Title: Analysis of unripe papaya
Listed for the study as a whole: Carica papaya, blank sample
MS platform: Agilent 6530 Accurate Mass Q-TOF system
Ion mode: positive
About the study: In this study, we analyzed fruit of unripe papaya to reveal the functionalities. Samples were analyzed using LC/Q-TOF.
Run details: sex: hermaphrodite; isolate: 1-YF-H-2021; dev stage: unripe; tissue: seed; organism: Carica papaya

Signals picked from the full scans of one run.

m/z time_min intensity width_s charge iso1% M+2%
264.193 34.07 1.5e3 6 - - -
228.226 34.08 2.0e3 10 - - -
350.323 34.09 1.9e3 10 - - -
427.306 34.10 1.4e3 2 - - -
329.156 34.10 1.8e3 6 - - -
305.250 34.12 2.6e3 8 - - -
200.171 34.12 2.4e3 7 - - -
664.452 34.14 1.3e3 5 - - -
306.283 34.16 1.5e3 1 - - -
172.099 34.16 1.9e3 4 - - -
297.239 34.17 1.8e3 7 - - -
427.372 34.17 1.3e3 5 - - -
193.141 34.18 1.4e3 5 - - -
300.289 34.18 1.2e3 6 - - -
244.188 34.19 1.2e3 10 - - -
300.284 34.20 1.4e3 4 - - -
289.240 34.21 1.3e3 3 - - -
358.292 34.22 1.7e3 16 - - -
450.357 34.22 1.4e3 4 - - -
207.160 34.22 1.4e3 11 - - -
441.307 34.24 1.2e3 5 - - -
610.179 34.25 1.2e3 48 1 62 53
270.173 34.25 1.2e3 6 - - -
452.322 34.26 1.7e3 10 - - -
306.290 34.26 1.3e3 6 - - -
293.248 34.26 1.3e3 4 - - -
172.096 34.27 2.1e3 4 - - -
193.141 34.27 1.3e3 5 - - -
304.292 34.28 1.4e3 9 - - -
240.130 34.28 1.4e3 11 - - -
452.322 34.30 2.3e3 24 - - -
319.283 34.31 1.4e3 1 - - -
193.144 34.31 1.2e3 8 - - -
319.278 34.32 1.3e3 3 - - -
130.050 34.32 1.9e3 9 - - -
520.266 34.34 2.5e3 5 - - -
369.164 34.35 1.6e3 6 - - -
172.099 34.35 2.2e3 7 - - -
584.481 34.35 2.0e3 7 1 37 -
172.096 34.36 1.9e3 2 - - -
427.370 34.36 1.7e3 17 - - -
240.131 34.37 1.3e3 6 - - -
207.161 34.39 1.3e3 12 - - -
275.252 34.39 1.7e3 2 - - -
340.236 34.40 1.8e3 1 - - -
422.336 34.40 1.7e3 5 - - -
424.359 34.40 1.3e3 19 - - -
340.232 34.41 1.6e3 6 - - -
172.095 34.41 1.8e3 1 - - -
427.305 34.42 2.8e3 6 - - -
158.082 34.43 1.2e3 14 - - -
450.355 34.45 1.9e3 13 - - -
441.307 34.45 1.5e3 4 - - -
449.330 34.45 1.4e3 13 - - -
117.092 34.45 1.3e3 13 - - -
304.292 34.45 1.2e3 3 - - -
441.300 34.46 1.6e3 2 1 37 -
304.248 34.46 1.3e3 1 - - -
172.097 34.46 1.9e3 4 - - -
287.222 34.46 1.2e3 11 - - -
610.179 34.47 1.2e3 23 - - -
244.191 34.49 1.3e3 5 - - -
336.309 34.51 1.7e3 5 - - -
369.422 34.51 1.4e3 2 - - -
122.095 34.51 1.3e3 15 - - -
270.169 34.52 1.3e3 17 - - -
205.139 34.52 1.2e3 7 - - -
445.116 34.53 4.0e3 6 - - -
312.360 34.53 2.9e3 58 1 26 -
464.128 34.53 1.9e3 5 - - -
465.128 34.53 1.7e3 5 - - -
297.080 34.54 1.7e3 4 - - -
117.091 34.54 1.3e3 19 - - -
371.100 34.55 2.1e3 5 - - -
447.114 34.55 1.6e3 4 - - -
223.062 34.55 1.8e3 5 - - -
494.169 34.55 1.6e3 4 1 40 -
193.143 34.56 1.2e3 16 - - -
441.299 34.56 1.9e3 7 - - -
446.118 34.56 1.8e3 5 - - -
488.391 34.56 1.4e3 8 - - -
364.284 34.57 1.2e3 6 - - -
244.187 34.57 1.3e3 5 - - -
240.129 34.59 1.2e3 3 - - -
372.306 34.60 1.8e3 4 1 27 -
398.230 34.60 1.7e3 4 - - -
355.281 34.60 1.2e3 2 - - -
355.287 34.62 1.2e3 3 - - -
130.049 34.62 2.4e3 12 - - -
477.368 34.62 1.4e3 3 - - -
172.098 34.63 3.0e3 12 - - -
59.058 34.63 2.2e3 23 - - -
230.245 34.63 1.5e3 60 - - -
488.390 34.63 1.7e3 9 - - -
570.453 34.63 1.4e3 14 1 42 -
280.160 34.63 1.2e3 30 - - -
427.372 34.64 1.8e3 11 - - -
127.072 34.64 1.7e3 21 - - -
226.178 34.64 1.5e3 11 - - -
336.309 34.64 1.3e3 10 - - -
297.240 34.64 1.2e3 3 - - -
228.195 34.64 3.6e3 16 - - -
419.472 34.64 1.7e3 2 - - -
158.082 34.64 1.5e3 3 - - -
244.190 34.65 1.3e3 5 - - -
392.286 34.65 1.5e3 31 - - -
279.222 34.66 1.6e3 2 - - -
158.080 34.66 1.4e3 5 - - -
340.536 34.66 2.7e3 2 - - -
240.131 34.66 1.4e3 2 - - -
342.399 34.67 2.1e3 4 - - -
226.177 34.68 1.3e3 5 - - -
419.471 34.69 1.4e3 1 - - -
244.187 34.70 1.3e3 3 - - -
240.128 34.70 1.4e3 1 - - -
112.086 34.74 1.8e3 32 - - -
419.471 34.75 1.3e3 2 - - -
410.370 34.76 1.5e3 9 - - -
353.318 34.76 1.2e3 7 - - -
261.108 34.77 2.9e3 12 - - -
336.305 34.77 1.3e3 1 - - -
452.324 34.77 1.6e3 2 - - -
441.299 34.77 2.0e3 7 - - -
404.159 34.80 1.4e3 6 - - -
427.367 34.80 1.4e3 4 - - -
199.168 34.80 1.4e3 17 - - -
155.148 34.80 1.3e3 1 - - -
449.332 34.80 1.2e3 5 - - -
526.427 34.83 1.4e3 7 - - -
240.131 34.83 1.2e3 3 - - -
419.474 34.84 1.4e3 4 - - -
193.142 34.84 1.3e3 4 - - -
336.298 34.85 1.8e3 7 1 33 -
158.153 34.85 1.2e3 10 - - -
721.503 34.87 1.4e3 12 - - -
326.303 34.87 1.7e3 5 - - -
251.045 34.87 1.5e3 3 - - -
207.160 34.87 1.3e3 5 - - -
419.470 34.90 1.4e3 2 - - -
457.270 34.90 1.3e3 5 - - -
398.231 34.90 2.7e3 18 - - -
205.084 34.90 1.7e3 5 - - -
178.127 34.90 1.4e3 6 - - -
179.071 34.90 1.2e3 1 - - -
245.116 34.91 1.4e3 4 - - -
137.059 34.91 2.4e3 5 - - -
482.402 34.91 2.2e3 12 - - -
427.369 34.91 1.4e3 1 - - -
193.132 34.92 1.7e3 4 - - -
283.168 34.92 1.4e3 4 - - -
244.186 34.92 1.3e3 5 - - -
343.208 34.92 2.5e3 6 - - -
449.331 34.92 1.2e3 4 - - -
336.311 34.93 1.2e3 3 - - -
228.195 34.94 2.9e3 38 - - -
452.325 34.94 1.7e3 7 - - -
226.178 34.94 1.4e3 12 - - -
453.319 34.95 1.8e3 9 - - -
172.096 34.96 2.8e3 26 - - -
158.081 34.96 1.3e3 15 - - -
448.357 34.96 1.2e3 5 - - -
441.298 34.97 2.2e3 8 1 32 -
452.322 34.97 1.9e3 5 - - -
427.308 34.97 1.8e3 1 - - -
449.340 34.97 1.3e3 5 - - -
304.295 34.98 1.3e3 10 - - -
449.330 34.99 1.4e3 9 - - -
438.375 35.00 3.4e3 13 - - -
205.085 35.00 1.4e3 22 - - -
405.297 35.00 2.4e3 18 - - -
366.404 35.01 1.4e3 5 1 35 -
427.307 35.01 1.4e3 2 - - -
427.364 35.01 1.4e3 2 - - -
484.381 35.02 1.2e3 6 - - -
360.058 35.03 1.5e3 3 - - -
457.268 35.03 1.4e3 1 - - -
451.356 35.05 1.2e3 15 - - -
427.372 35.06 1.5e3 2 - - -
392.287 35.06 1.4e3 7 - - -
151.096 35.07 1.7e3 16 - - -
336.307 35.09 1.4e3 3 - - -
333.298 35.12 1.8e3 14 - - -
394.349 35.12 3.5e3 14 1 32 -
107.070 35.12 3.3e3 13 - - -
306.297 35.12 1.9e3 13 - - -
240.130 35.12 1.2e3 2 - - -
477.364 35.13 1.9e3 35 - - -
441.300 35.13 2.4e3 12 - - -
117.091 35.13 1.4e3 4 - - -
155.149 35.14 1.4e3 8 - - -
230.243 35.16 1.2e3 2 - - -
289.270 35.16 2.2e3 14 - - -
694.492 35.18 2.0e3 61 - - -
193.143 35.18 1.7e3 10 - - -
450.354 35.18 3.1e3 41 - - -
261.109 35.18 2.4e3 26 - - -
427.372 35.18 1.6e3 3 - - -
629.385 35.18 1.2e3 4 - - -
122.095 35.19 1.4e3 37 - - -
179.068 35.22 1.3e3 7 - - -
226.176 35.23 1.3e3 5 - - -
392.287 35.24 1.5e3 12 - - -
352.310 35.24 1.3e3 7 - - -
440.356 35.24 1.3e3 18 - - -
477.365 35.25 1.9e3 12 - - -
449.327 35.25 1.6e3 10 - - -
544.453 35.25 1.5e3 15 - - -
230.245 35.25 1.3e3 23 - - -
117.093 35.25 1.2e3 4 - - -
336.308 35.25 1.2e3 18 - - -
427.370 35.26 1.8e3 13 - - -
457.273 35.28 1.6e3 8 - - -
130.051 35.28 1.5e3 11 - - -
441.299 35.29 2.5e3 9 - - -
366.407 35.29 1.7e3 24 1 34 -
419.472 35.29 2.3e3 7 - - -
452.327 35.29 1.9e3 2 - - -
275.162 35.29 1.3e3 13 - - -
226.179 35.29 1.3e3 7 - - -
442.283 35.31 1.3e3 1 - - -
427.363 35.31 1.6e3 2 - - -
207.159 35.33 1.2e3 4 - - -
304.294 35.34 1.2e3 11 - - -
452.331 35.35 1.5e3 3 - - -
722.507 35.35 1.3e3 45 1 44 -
101.071 35.36 2.2e3 6 - - -
442.271 35.36 3.0e3 5 - - -
296.126 35.36 2.7e3 6 1 29 -
443.283 35.36 2.1e3 6 - - -
471.332 35.36 1.2e3 6 - - -
401.239 35.38 2.0e3 7 - - -
471.326 35.38 1.5e3 4 1 37 -
233.116 35.38 1.4e3 5 - - -
59.060 35.39 3.4e3 9 - - -
150.026 35.39 2.2e3 6 - - -
115.082 35.41 1.2e3 5 - - -
399.389 35.41 3.1e3 2 - - -
441.304 35.41 1.9e3 6 - - -
403.232 35.41 1.5e3 9 - - -
352.311 35.42 1.4e3 8 - - -
193.143 35.42 1.3e3 10 - - -
394.348 35.43 1.3e3 7 - - -
392.286 35.46 1.6e3 11 - - -
722.507 35.46 1.3e3 23 - - -
291.191 35.46 1.2e3 5 - - -
112.086 35.47 1.5e3 15 - - -
350.324 35.47 1.5e3 15 - - -
665.459 35.47 1.2e3 15 - - -
405.294 35.48 1.5e3 7 - - -
449.335 35.48 1.2e3 7 - - -
117.090 35.49 1.2e3 3 - - -
172.096 35.51 2.1e3 15 - - -
392.290 35.52 1.6e3 2 - - -
420.215 35.52 1.4e3 2 1 36 -
115.084 35.53 1.4e3 13 - - -
546.481 35.53 1.2e3 4 - - -
427.372 35.53 1.8e3 2 1 41 -
352.313 35.53 1.5e3 5 1 29 -
398.386 35.54 1.3e3 3 - - -
291.195 35.54 1.3e3 3 - - -
350.327 35.54 1.2e3 2 - - -
477.362 35.56 2.2e3 16 - - -
449.332 35.58 1.6e3 2 - - -
321.204 35.60 3.2e3 6 1 27 -
456.289 35.60 2.1e3 3 - - -
193.143 35.60 1.2e3 18 - - -
427.370 35.60 1.9e3 3 - - -
452.331 35.60 1.7e3 6 - - -
226.178 35.60 1.4e3 15 - - -
721.502 35.61 2.0e3 40 - - -
450.356 35.64 1.8e3 2 - - -
545.456 35.64 1.5e3 13 - - -
341.392 35.64 1.4e3 1 - - -
180.072 35.66 1.9e3 3 - - -
205.084 35.66 1.5e3 24 - - -
230.247 35.66 1.4e3 6 - - -
405.298 35.68 1.5e3 10 - - -
392.286 35.69 1.8e3 25 - - -
155.148 35.69 1.4e3 1 - - -
230.244 35.69 1.3e3 1 - - -
341.395 35.70 1.7e3 13 - - -
457.278 35.70 1.5e3 6 - - -
261.107 35.70 1.4e3 7 - - -
230.246 35.71 1.2e3 9 - - -
427.368 35.72 2.0e3 9 1 43 -
665.455 35.72 1.3e3 12 - - -
207.161 35.72 1.2e3 3 - - -
244.188 35.72 1.3e3 7 - - -
449.324 35.73 1.2e3 2 - - -
629.375 35.73 1.9e3 24 1 25 -
117.091 35.76 1.2e3 32 - - -
414.429 35.77 1.3e3 3 1 44 -
371.431 35.78 2.0e3 6 - - -
331.281 35.78 2.4e3 6 - - -
414.426 35.79 1.2e3 3 - - -
727.598 35.80 1.9e3 6 1 59 -
629.385 35.81 1.7e3 2 - - -
440.357 35.81 1.4e3 6 - - -
133.064 35.81 1.2e3 7 - - -
452.330 35.81 1.4e3 2 - - -
449.329 35.82 1.3e3 11 - - -
665.463 35.82 1.2e3 2 - - -
172.132 35.84 1.7e3 3 - - -
180.072 35.85 3.8e3 6 - - -
457.274 35.85 1.4e3 7 - - -
441.299 35.87 2.0e3 9 - - -
629.378 35.87 1.6e3 4 - - -
275.163 35.88 1.5e3 5 1 24 -
411.168 35.89 1.2e3 5 - - -
457.275 35.89 1.2e3 7 - - -
172.095 35.90 2.1e3 10 - - -
403.230 35.90 2.0e3 38 - - -
130.050 35.90 1.9e3 28 - - -
392.283 35.90 1.7e3 2 - - -
427.371 35.91 2.7e3 17 - - -
275.163 35.91 2.1e3 20 - - -
172.132 35.91 1.2e3 3 - - -
452.323 35.92 1.8e3 2 - - -
278.210 35.93 2.4e3 6 - - -
71.085 35.93 1.2e3 12 - - -
572.446 35.93 1.2e3 9 - - -
115.083 35.95 1.5e3 21 - - -
281.244 35.95 1.4e3 2 - - -
452.323 35.96 1.5e3 1 - - -
456.287 35.96 1.3e3 5 - - -
629.377 35.97 2.4e3 9 - - -
477.364 35.97 2.4e3 37 1 48 -
441.302 35.97 2.1e3 2 - - -
59.059 35.97 2.1e3 22 - - -
338.266 35.97 2.0e3 6 1 35 -
491.394 35.97 1.3e3 3 - - -
226.178 35.99 2.1e3 17 1 22 -
127.109 35.99 1.4e3 7 - - -
228.195 36.00 3.4e3 32 - - -
172.097 36.00 2.8e3 19 - - -
405.297 36.00 1.7e3 5 - - -
244.189 36.00 1.6e3 17 - - -
421.320 36.00 3.9e3 50 - - -
427.374 36.00 2.6e3 2 - - -
516.423 36.00 1.7e3 11 - - -
127.147 36.01 1.9e3 24 - - -
452.320 36.01 1.5e3 2 - - -
392.286 36.01 1.9e3 13 - - -
444.392 36.01 1.5e3 14 - - -
205.084 36.01 1.3e3 5 - - -
117.091 36.02 1.4e3 7 - - -
449.328 36.02 1.2e3 2 - - -
540.444 36.03 1.2e3 6 - - -
441.303 36.05 1.6e3 5 - - -
317.267 36.06 1.7e3 6 1 25 -
441.310 36.06 1.4e3 3 - - -
456.289 36.07 1.4e3 3 - - -
529.416 36.07 2.0e3 22 - - -
509.322 36.07 2.5e3 22 1 35 -
503.410 36.07 2.0e3 11 - - -
457.278 36.07 1.3e3 9 - - -
230.245 36.07 1.3e3 12 - - -
449.331 36.07 1.3e3 3 - - -
405.302 36.08 1.3e3 4 - - -
493.349 36.09 3.0e3 27 - - -
328.254 36.12 1.5e3 8 - - -
449.326 36.13 1.4e3 1 2 35 -
716.546 36.13 1.2e3 7 - - -
516.420 36.14 1.6e3 16 - - -
427.308 36.17 1.2e3 3 - - -
441.305 36.17 1.5e3 3 - - -
403.232 36.17 1.3e3 8 - - -
279.158 36.17 3.2e3 24 1 19 -
270.280 36.18 1.5e3 3 - - -
155.149 36.19 1.3e3 36 - - -
452.377 36.20 2.6e3 2 - - -
270.278 36.20 1.7e3 3 - - -
672.516 36.20 1.2e3 4 - - -
226.180 36.20 1.8e3 6 - - -
392.289 36.21 1.8e3 4 - - -
130.158 36.22 1.7e3 38 - - -
540.441 36.22 1.3e3 6 1 37 -
629.376 36.23 1.9e3 15 - - -
172.093 36.23 1.8e3 2 - - -
672.524 36.23 1.4e3 4 - - -
452.318 36.24 1.6e3 6 - - -
403.231 36.24 1.4e3 12 - - -
336.312 36.24 1.2e3 12 - - -
392.286 36.24 1.8e3 9 - - -
449.330 36.24 1.2e3 5 - - -
672.516 36.25 1.4e3 2 - - -
405.297 36.26 1.2e3 5 - - -
450.354 36.26 2.3e3 27 - - -
408.365 36.26 2.6e3 19 - - -
452.387 36.26 2.3e3 3 - - -
441.302 36.26 1.7e3 5 - - -
244.191 36.27 1.2e3 4 - - -
452.318 36.28 1.4e3 2 - - -
275.162 36.28 2.0e3 11 - - -
193.143 36.28 1.7e3 16 - - -
427.367 36.29 2.2e3 2 1 38 -
496.417 36.29 1.8e3 19 - - -
488.564 36.30 2.2e3 2 - - -
452.383 36.31 2.5e3 2 - - -
444.394 36.31 1.3e3 21 - - -
